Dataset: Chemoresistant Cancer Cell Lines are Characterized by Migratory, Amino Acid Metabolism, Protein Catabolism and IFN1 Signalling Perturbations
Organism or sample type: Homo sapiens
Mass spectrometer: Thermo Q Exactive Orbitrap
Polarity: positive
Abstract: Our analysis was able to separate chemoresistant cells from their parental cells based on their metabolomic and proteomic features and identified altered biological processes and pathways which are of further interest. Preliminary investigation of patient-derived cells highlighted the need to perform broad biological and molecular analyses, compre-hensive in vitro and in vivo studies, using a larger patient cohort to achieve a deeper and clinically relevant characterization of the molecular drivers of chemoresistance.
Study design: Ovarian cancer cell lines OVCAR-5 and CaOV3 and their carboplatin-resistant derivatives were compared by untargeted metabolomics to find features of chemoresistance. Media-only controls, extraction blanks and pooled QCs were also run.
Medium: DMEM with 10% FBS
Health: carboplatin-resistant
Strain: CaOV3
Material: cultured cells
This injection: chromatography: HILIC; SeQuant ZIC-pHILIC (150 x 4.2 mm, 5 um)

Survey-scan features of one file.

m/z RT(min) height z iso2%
613.1590 17.37 2.7e7 1 14
250.0510 17.38 2.6e7 1 12
307.0833 17.40 2.8e7 2 -
651.1152 17.40 6.9e6 1 21
194.1025 17.69 1.8e7 1 -
145.9855 18.67 8.0e6 - -
230.9903 18.76 5.6e6 1 7
322.8473 19.00 9.5e6 1 -
146.9804 19.12 8.2e7 - -
144.9823 19.14 1.8e8 - -
233.9149 19.16 4.9e7 - -
205.1548 19.16 6.4e6 1 -
235.9131 19.17 4.2e7 - -
227.1755 19.17 3.7e7 - -
324.8456 19.17 1.2e7 - -
237.9112 19.17 1.0e7 - -
103.9555 19.25 9.0e6 - -
340.7610 19.28 3.0e7 - -
679.5111 19.31 9.0e6 - -
340.2594 19.32 7.1e7 1 -
453.3437 19.32 3.8e7 1 -
470.3704 19.32 7.8e6 - -
373.2332 20.06 9.8e6 - -
309.1656 20.16 2.0e7 1 2
360.0326 20.20 2.5e7 1 8
213.0989 20.20 6.7e6 1 -
322.0768 20.23 2.1e8 1 3
665.1286 20.23 3.6e7 1 6
367.1347 20.23 6.9e6 1 6
681.1014 20.23 6.7e6 1 14
660.1735 20.23 6.2e6 1 10
212.0952 20.25 9.7e7 - -
344.0586 20.25 4.0e7 1 3
308.0911 20.25 1.4e7 1 -
304.0663 20.25 8.1e6 1 -
175.1443 20.31 2.1e7 1 -
118.0864 20.43 8.2e6 1 -
203.1504 20.53 7.1e7 1 5
189.1599 20.70 5.1e7 1 1
265.1118 20.71 5.7e6 - -
246.1812 21.05 4.4e7 1 1
116.0708 21.12 2.1e7 1 -
115.0868 21.12 5.6e6 1 -
133.0973 21.13 4.6e7 1 -
161.1286 21.34 1.6e7 1 -
251.1602 21.38 5.9e6 - -
343.1446 21.76 1.2e7 2 -
191.1028 21.76 9.7e6 1 -
169.0949 21.77 7.1e6 1 -
147.1128 21.80 4.3e8 1 -
130.0864 21.80 9.2e7 1 -
358.2005 21.80 6.1e6 - -
293.2183 21.82 1.3e7 1 -
175.1190 22.98 4.4e8 - -
219.1088 22.98 7.4e6 1 -
176.1224 23.03 2.8e7 1 -
185.1273 23.04 7.5e6 - -
189.1347 23.42 5.7e6 - -
233.9149 27.01 2.8e7 1 84
130.9667 27.01 1.4e7 1 47
237.9112 27.03 5.7e6 1 -
212.0951 27.07 1.3e8 1 4
308.0910 27.07 2.9e7 1 4
276.1958 27.17 9.4e6 1 -
288.2533 27.17 8.5e6 1 -
341.2624 27.26 2.5e7 1 -
228.1790 27.36 3.2e7 - -
453.3437 27.46 5.2e8 1 4
227.1754 27.46 2.4e8 - -
470.3703 27.46 1.9e8 1 5
475.3257 27.46 6.3e6 1 -
679.5109 27.53 2.3e8 1 10
696.5376 27.55 5.7e7 1 10
453.8453 27.56 1.0e7 1 -
701.4930 27.62 1.2e7 - -
340.2594 27.68 2.5e8 - -
340.7609 27.79 1.1e8 - -
145.0044 28.66 7.5e6 - -
330.1237 28.78 7.4e6 - -
475.3258 28.78 5.8e6 1 -
144.9939 28.80 1.4e7 - -
105.9537 28.83 3.5e7 - -
144.9822 28.84 1.5e9 1 45
121.9663 28.84 1.4e7 - -
144.9701 28.90 8.6e6 - -
123.9645 28.90 6.7e6 - -
146.9895 28.93 8.2e6 - -
103.9555 28.97 7.2e7 - -
147.9835 28.97 3.1e7 - -
144.9871 29.03 2.3e7 - -
145.9792 29.06 1.2e7 - -
244.8786 29.09 6.2e6 - -
144.9976 29.21 7.8e6 - -
144.9630 29.22 1.0e7 - -
146.9908 29.25 7.7e6 - -
145.0035 29.27 1.1e7 - -
144.9912 29.37 1.6e7 - -
144.9635 29.39 6.5e6 - -
144.9605 29.51 7.5e6 - -
145.0008 29.79 6.7e6 - -
145.0017 30.12 6.5e6 - -
